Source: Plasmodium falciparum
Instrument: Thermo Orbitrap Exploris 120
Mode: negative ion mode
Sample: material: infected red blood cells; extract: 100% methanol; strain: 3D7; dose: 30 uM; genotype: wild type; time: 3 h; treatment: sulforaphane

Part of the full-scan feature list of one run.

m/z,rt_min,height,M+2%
93.020,3.88,6.7e4,-
125.900,3.91,1.3e5,-
107.934,3.91,7.4e4,-
619.587,3.91,6.8e4,-
469.340,3.94,9.1e4,-
93.020,3.94,7.4e4,-
281.259,3.94,7.4e4,-
255.242,4.00,7.5e4,-
90.010,4.10,1.7e5,-
353.049,4.10,1.4e5,-
103.040,4.13,7.4e4,-
957.717,4.14,7.9e4,-
132.868,4.16,1.2e5,-
611.490,4.16,8.0e4,-
134.865,4.16,7.2e4,-
768.556,4.17,3.4e5,-
116.929,4.19,2.8e5,-
651.521,4.19,9.4e4,-
792.557,4.22,3.9e5,-
283.256,4.22,1.8e5,-
82.729,4.22,1.5e5,-
1007.732,4.22,1.3e5,-
105.936,4.22,1.2e5,-
71.847,4.22,7.6e4,-
632.599,4.22,7.4e4,-
621.602,4.22,6.8e4,-
255.226,4.23,6.7e4,-
981.717,4.25,7.0e4,-
295.264,4.28,6.5e4,-
138.056,4.32,7.4e4,-
1033.748,4.34,9.1e4,-
270.252,4.34,9.0e4,-
283.256,4.35,1.6e5,-
640.561,4.35,7.8e4,-
620.599,4.40,1.5e5,-
665.537,4.41,6.7e5,-
672.630,4.43,7.6e4,-
726.545,4.45,7.7e4,-
255.224,4.45,7.0e4,-
730.540,4.49,4.8e5,-
